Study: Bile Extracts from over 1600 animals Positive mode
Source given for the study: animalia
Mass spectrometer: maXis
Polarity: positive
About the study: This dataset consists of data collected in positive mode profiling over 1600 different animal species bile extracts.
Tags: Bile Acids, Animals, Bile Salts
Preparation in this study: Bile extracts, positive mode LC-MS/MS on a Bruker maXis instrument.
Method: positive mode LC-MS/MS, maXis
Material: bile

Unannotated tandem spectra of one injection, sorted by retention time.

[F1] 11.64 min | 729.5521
95.0875:4 123.1071:4 163.1402:4 225.1401:4 343.2203:4 345.2024:4 349.1509:6 349.1962:40 350.1894:10 351.1933:6 359.1070:4 359.1370:4 359.2173:76 360.2282:15 361.2332:100 362.2350:19 363.2445:4 369.3438:4 460.8735:5 542.4857:13 543.4827:16 544.4851:8 593.4864:8 594.5035:4 644.5650:6 667.4393:7 667.4864:11 685.4224:20 686.3596:5 686.4416:9 687.4589:3 726.5438:5 727.4857:12 727.5604:36 727.7175:5 727.7617:6

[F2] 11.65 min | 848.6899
146.9851:8 158.9638:100 200.9448:5 226.9494:78 644.4988:5 644.5746:20 645.6181:10 654.4148:6 709.6300:5 844.4920:6 844.5504:8 845.5436:6 845.5925:7 846.5365:5 846.6643:7

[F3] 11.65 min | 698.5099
124.9991:4 146.9659:3 147.1043:6 158.9373:7 158.9663:10 161.1302:4 215.1824:4 226.9478:32 274.2421:3 319.1793:6 330.1646:100 331.1737:35 332.1819:10 333.1476:4 333.3318:3 335.1732:3 365.3422:3 514.4510:4 638.4506:3 639.4152:3 695.5352:4 695.6046:3 696.6309:23 698.5112:35

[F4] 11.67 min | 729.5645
146.9827:8 173.1331:4 175.1293:4 184.0742:5 216.9182:5 225.1491:7 226.9502:5 343.2288:4 348.2198:5 349.1311:4 349.1909:45 350.2002:15 359.1487:7 359.2200:82 360.2211:14 361.2333:100 362.2360:16 363.2468:6 542.4988:10 543.4979:14 544.5013:5 644.5983:4 662.6122:5 667.4873:9 668.4869:5 685.4410:26 686.4332:16 687.4521:7 726.5354:4 726.6508:4 726.7570:5 727.4943:11 727.5651:36 727.6742:4 727.7339:4 729.5642:60

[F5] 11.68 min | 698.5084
158.9618:7 162.1036:3 184.0714:4 226.9491:40 228.9516:3 319.1862:5 330.0326:4 330.0768:6 330.1650:100 331.1711:17 332.1708:6 335.1216:3 335.1536:3 357.0506:3 369.3620:3 514.4595:3 696.5334:3 696.6290:12 698.5161:36

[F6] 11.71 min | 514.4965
158.9140:6 158.9588:5 175.0304:7 176.0645:8 226.9507:11 241.0436:5 244.0208:6 256.2535:7 262.2462:9 274.2588:6 275.2670:10 276.2308:8 283.2560:8 284.2682:5 320.2146:6 449.1976:8 449.2509:8 484.4826:5 496.4381:5 496.4830:15 498.5065:6 514.4915:100

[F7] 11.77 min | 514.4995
107.9700:7 158.9669:12 172.0195:4 172.9793:3 174.0089:3 176.0588:9 204.1368:4 262.2490:7 274.2479:4 276.2220:7 276.2384:8 278.2292:4 283.2519:10 286.2370:4 318.1685:3 378.9921:3 453.2564:3 496.4405:4 496.4827:10 511.3172:3 512.4971:4 514.4982:100

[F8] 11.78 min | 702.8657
158.9629:27 159.9693:2 184.0731:82 185.0792:6 226.8925:6 226.9521:100 227.9511:4 294.9321:6 330.1616:3 333.1842:2 335.1128:3 335.1725:13 336.1778:4 349.1609:3 349.1997:5 361.0384:2 362.9213:9 364.9487:2 369.3518:2 430.9111:4 432.9198:2 635.4075:2 635.4761:2

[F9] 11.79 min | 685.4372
158.9697:7 176.0704:9 184.0750:6 226.9545:16 243.9444:8 246.9694:6 260.9348:7 280.9896:7 305.1649:6 317.1107:7 317.1671:26 319.1859:9 430.2858:6 621.4813:6 654.9602:6 682.6070:21 683.5648:6 683.6172:16 685.4405:100

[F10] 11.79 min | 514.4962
158.9624:11 176.0612:8 226.9579:6 256.2609:18 262.2542:6 274.2509:11 276.2326:15 277.2222:5 283.2595:7 290.2425:10 300.2609:5 449.2437:11 496.4727:13 497.5078:20 512.4893:6 514.4937:100

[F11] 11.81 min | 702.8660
158.9648:30 162.0450:2 184.0709:73 185.0690:6 226.8940:4 226.9504:100 227.9476:6 294.9118:5 294.9351:6 299.1243:3 330.1572:2 332.1859:3 335.1808:15 336.1840:2 337.1977:2 349.1942:4 362.9265:9 430.9077:6 595.4873:2

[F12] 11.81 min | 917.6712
135.0120:4 158.9646:17 226.9506:38 257.0889:5 258.0818:4 294.9522:4 304.0563:4 308.0248:6 309.0406:4 366.0742:4 444.9865:4 587.1862:4 614.5018:4 615.5154:7 644.6049:4 827.6135:7 848.6140:8 848.6893:17 849.6053:4 849.6891:16 850.6422:5 850.6831:7 852.6684:6 853.6967:6 886.5867:5 914.6848:4 915.5988:4 917.6603:100

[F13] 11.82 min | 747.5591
135.0018:8 158.9615:3 200.9489:8 203.0581:3 218.0489:3 226.9518:21 270.9776:13 283.2749:3 337.9359:3 338.9671:3 347.1450:4 347.1804:5 349.1656:3 362.9190:3 377.1718:3 377.2259:3 378.2181:7 379.2067:100 380.0905:3 380.2154:25 381.2084:5 437.2697:3 676.6339:10 677.6249:5 682.5720:4 682.6123:5 745.4929:4 745.5421:5 745.5842:5 745.6740:3 747.5510:61

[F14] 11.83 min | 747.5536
123.1056:2 135.0020:8 158.9540:2 200.9541:10 226.7611:2 226.9567:4 262.2509:3 270.0064:2 270.9719:9 280.3015:3 291.2828:2 332.2328:2 347.1844:10 360.3214:2 369.3455:3 377.2184:3 377.2442:3 379.0846:4 379.2038:100 379.2955:2 380.2014:21 381.2057:5 381.2413:2 381.2672:2 566.4850:4 676.6213:10 677.6116:3 678.6469:3 682.5670:6 682.6188:4 683.5966:3 690.4869:3 744.5599:5 745.5410:5 745.5817:3 747.5521:66

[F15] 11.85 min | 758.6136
158.9700:8 184.0721:10 216.9202:5 217.1312:4 226.9483:14 343.2163:5 376.2139:4 389.2065:5 389.2612:11 390.2459:4 391.2475:29 392.2421:6 607.4578:9 622.4603:4 686.5194:4 688.6238:13 689.6364:8 690.4940:7 690.6359:100 691.5797:17 691.6316:33 692.6259:6 755.5369:7 755.5916:13 756.5885:11 756.6608:5

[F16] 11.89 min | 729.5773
343.2199:3 361.2329:100 362.2359:21 363.2268:4 729.5777:62

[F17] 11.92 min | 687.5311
184.0740:3 319.1859:100 320.1899:20 321.1934:2 684.5760:3 684.6306:4 685.4266:7 685.6221:4 687.5312:39

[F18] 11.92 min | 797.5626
146.9817:6 207.9169:4 226.9377:9 361.0211:6 361.2337:100 362.2293:17 390.9852:4 431.2793:4 542.4827:12 543.4887:5 658.6076:8 659.6115:6 662.5938:4 666.4733:7 667.4802:8 725.5208:6 727.5163:7 727.5584:4 728.5245:4 729.5734:90 730.4725:12 730.5836:57 731.4319:4 731.5898:12 732.6013:4 795.6507:4

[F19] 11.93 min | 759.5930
158.9583:5 200.9531:10 226.9221:3 226.9607:3 239.1217:5 317.1627:8 319.1564:6 336.9270:5 349.2109:5 373.2305:3 387.2351:4 388.2489:3 389.2099:3 389.2660:15 390.2319:8 390.2710:8 391.1080:4 391.2383:100 392.2466:36 394.2748:4 423.3306:3 622.4418:4 685.5239:4 688.4964:5 688.6033:7 689.6311:3 690.4508:5 690.5333:12 690.6364:61 691.5356:4 691.6445:29 692.6317:9 755.5825:5 756.5735:12 757.5746:7 759.5820:80

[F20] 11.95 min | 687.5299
319.1854:100 320.1908:18 321.1962:3 369.3433:2 684.5903:2 684.6299:3 685.4348:9 685.6291:2 687.5305:39

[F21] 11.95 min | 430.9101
158.9631:100 226.8891:5 226.9499:47 429.3154:12

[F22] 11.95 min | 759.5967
107.9694:3 184.0778:3 226.9493:8 312.1566:3 317.1778:6 318.1355:4 349.1596:3 350.2031:4 369.2983:3 369.3474:3 376.2031:3 387.2474:4 389.2288:7 389.2689:14 390.2651:12 391.2457:100 392.2523:28 393.2525:4 609.4801:3 685.5165:5 688.5221:5 688.5748:4 688.6138:9 689.6317:9 690.5217:4 690.6401:68 691.5668:8 691.6329:38 692.6321:9 717.5469:8 755.6131:4 756.6052:12 756.6688:5 757.3170:3 757.5905:6 759.5893:65

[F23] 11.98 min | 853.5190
158.9558:2 226.9500:3 349.0714:2 349.1431:7 349.1953:63 350.1976:14 351.2061:5 717.3005:4 717.5408:100 718.4089:3 718.5421:45 719.5508:11 720.5421:3 720.6469:5 787.6068:3 788.6125:3 849.6782:2 850.6913:3

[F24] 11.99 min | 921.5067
158.9634:87 159.9653:6 226.9496:100 227.9529:5 228.9561:3 230.1429:2 294.9378:3 349.0921:3 349.1317:8 349.1985:50 350.1401:3 350.1977:9 379.9128:3 442.9188:2 566.8862:2 717.2996:3 717.3915:8 717.5377:61 718.3625:2 718.4280:4 718.5341:35 719.5121:7 719.5586:5 720.5773:2 791.5342:2 850.4932:3 850.6682:5 852.6868:3 853.6024:3 853.6533:3 853.7071:3 917.6583:5 918.6530:6 918.6899:8 919.6749:4

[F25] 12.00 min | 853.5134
226.9419:5 349.1958:69 350.1982:14 716.6622:2 717.5366:100 718.5445:44 719.4390:3 719.5483:12 720.5545:4 720.5953:3 720.6489:4 721.6418:2 787.6221:3 850.6761:2 851.6753:2

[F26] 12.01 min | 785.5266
226.9501:6 349.1960:82 350.2027:16 351.1995:2 369.3454:3 391.2343:4 419.2702:10 645.5862:2 646.6151:2 716.6624:3 717.3758:3 717.4293:7 717.5363:100 718.4240:5 718.5430:44 719.5396:10 720.6462:9 721.6377:4 783.7001:3

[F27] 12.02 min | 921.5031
158.9623:60 159.9666:3 160.9670:2 226.9505:100 227.9557:7 349.1457:6 349.1942:35 350.1920:5 362.9302:3 437.1604:2 447.8900:3 717.3449:2 717.4070:6 717.5370:74 718.3872:3 718.4941:18 718.5443:25 719.5443:13 720.5593:2 787.6261:3 850.6777:2 852.7159:3 853.7064:2 854.6952:3 885.5656:2 885.6619:5 886.5538:3 886.6285:2 887.5939:2 887.6515:2 917.5573:2 917.6118:4 917.7039:2 918.5762:2 918.6689:5 919.6856:3

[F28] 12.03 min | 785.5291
135.0045:3 158.9669:7 215.1775:2 226.9471:9 349.1932:97 350.2019:27 351.1995:3 379.9113:2 418.2773:3 419.2686:12 420.2568:4 430.9076:2 447.9029:3 627.1275:4 645.5822:2 646.4126:2 647.5363:2 716.6637:3 717.2582:2 717.3865:3 717.5384:100 718.3731:3 718.5302:39 719.5436:12 720.5770:3 720.6356:10 783.6334:3

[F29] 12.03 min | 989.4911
139.0813:4 158.9639:36 188.9073:3 226.9468:100 227.9433:6 260.1840:4 294.9373:20 349.1388:12 349.1970:56 350.2115:6 362.9195:6 377.9514:3 378.9962:3 382.9815:3 430.9172:5 717.2825:5 717.3436:4 717.4279:12 717.5419:85 717.6636:3 718.5456:52 719.4867:7 719.5421:16 720.5193:3 721.6410:3 784.5417:4 849.7598:4 850.6776:5 851.6918:3 852.6529:5 853.6796:3 854.6727:3 857.5417:3 954.6224:3

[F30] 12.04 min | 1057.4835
158.9648:24 216.9182:2 226.9510:100 227.9474:6 251.0099:2 294.9353:6 349.0990:2 349.1978:6 362.9190:7 430.8960:3 583.8861:2 717.5364:24 718.5405:13 719.5585:6

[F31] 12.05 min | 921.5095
152.1521:4 158.9626:86 159.9604:3 226.9505:100 227.9613:5 242.9510:3 243.9491:3 294.9482:5 349.1246:3 349.1889:32 350.2143:4 362.9103:4 430.9223:6 447.8876:4 560.4323:3 717.4217:9 717.5428:57 718.4736:10 718.5421:25 719.3961:4 719.5478:9 742.7038:3 787.6298:5 850.6674:4 852.6867:5 853.6624:3 855.5316:3 856.6650:3 885.6163:14 886.4568:3 886.6416:24 887.6475:9 917.5788:3 917.6417:7 918.6453:6 919.6481:3

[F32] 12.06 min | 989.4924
107.9610:4 135.0066:3 158.9630:19 172.1117:4 176.9755:4 200.9238:3 226.9501:100 227.9537:6 243.9255:4 243.9499:8 294.9376:13 299.0698:3 312.0341:4 349.1849:15 350.1872:5 362.9211:8 430.8968:6 447.8774:3 456.8807:4 460.9035:3 717.3992:4 717.5375:62 718.5436:26 719.3863:4 719.5516:7 720.5548:4 726.5585:3 849.6628:4 850.6747:4 852.6966:4

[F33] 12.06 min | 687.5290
121.1013:4 184.0312:4 184.0707:22 226.9469:9 248.1242:3 293.2002:3 304.2496:3 319.1072:4 319.1840:100 320.1830:16 321.1899:6 321.2500:4 348.9720:4 369.3416:6 377.3812:3 404.9149:3 413.2384:4 429.4445:4 684.5196:6 684.6194:26 685.3510:7 685.4266:34 685.6233:22 687.5289:43

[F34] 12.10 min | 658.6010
125.0985:5 191.0604:7 193.0405:5 216.9224:9 226.9497:23 256.1914:5 264.2711:16 461.1477:5 655.5339:5 656.6088:6 658.5951:100

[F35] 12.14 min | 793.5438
101.0717:15 146.9814:24 148.0101:5 158.9646:12 190.8655:5 216.9256:5 226.9513:21 243.9394:6 247.9855:4 352.8900:6 361.2119:5 388.8509:7 407.1828:4 520.5009:9 542.3816:5 542.4844:76 543.4957:38 544.4662:5 658.6119:21 659.6243:9 660.5884:4 666.3818:9 666.4814:100 667.4827:52 668.4222:6 668.4764:8 725.3466:6 725.4039:4 725.4500:8 725.5559:69 726.5029:12 726.5677:24 727.5568:12 729.5134:6 729.5780:10 791.6151:4

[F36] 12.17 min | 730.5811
146.9827:2 184.0726:19 185.0737:3 343.2238:5 344.2208:2 361.2323:100 362.2370:24 363.2133:2 363.2361:3 542.4837:2 543.4885:7 544.4911:3 667.4828:4 668.4905:3 727.5563:2 730.5836:26

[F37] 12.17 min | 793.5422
101.0710:19 102.1300:3 146.9813:17 164.9977:3 184.0715:3 200.9501:5 218.9276:3 226.9466:11 280.2217:3 502.5062:2 520.4955:4 521.4904:2 542.3556:3 542.4916:81 543.4927:30 544.4854:9 658.6226:7 659.6267:3 666.3648:9 666.4828:100 666.6720:2 667.3154:3 667.4790:34 668.4202:2 668.4816:8 673.5759:2 713.5685:13 714.5595:6 725.3958:4 725.5535:65 726.4265:2 726.5568:31 727.5502:6 728.5686:2 729.5659:4 790.3481:2

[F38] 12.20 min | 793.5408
101.0639:2 146.9809:21 158.9589:2 184.0710:3 200.9518:4 226.9507:8 336.9279:2 352.9000:2 502.4963:4 520.5117:4 542.3383:3 542.4901:92 543.4907:37 544.4976:14 545.4865:2 658.5892:4 666.2908:3 666.3608:6 666.4815:100 667.3722:3 667.4815:42 668.4845:10 713.5706:3 725.5541:85 726.5504:33 727.5612:9 728.5819:2

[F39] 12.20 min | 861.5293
146.9801:11 158.9670:7 184.0693:4 200.9531:11 216.9151:3 218.9132:2 226.9495:15 336.9289:3 352.9024:3 362.9193:7 404.9208:4 420.8658:3 502.4987:4 542.2766:2 542.3596:3 542.3877:4 542.4896:61 543.3688:2 543.4949:27 544.4528:2 544.5046:5 666.2183:3 666.2910:2 666.4806:100 667.3788:3 667.4856:43 668.4268:5 668.4852:10 725.5584:85 726.4100:2 726.4621:5 726.5571:36 727.5562:10 728.5656:3 858.5587:4 859.5433:3

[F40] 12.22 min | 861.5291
146.9812:18 158.9641:10 164.9915:3 184.0696:3 200.9532:10 216.9169:4 218.9210:3 226.9502:32 318.8652:3 336.9271:8 352.8927:2 362.9055:3 362.9302:7 394.8888:4 404.9098:4 430.8940:4 472.9002:5 520.4927:4 540.8996:3 542.4877:68 543.4868:26 544.4884:5 608.8201:3 608.8710:2 666.4847:100 667.3363:3 667.4852:48 668.4811:7 676.8624:3 682.8196:2 725.3201:3 725.5532:81 726.5533:34 727.4964:3 727.5652:9 857.5242:2
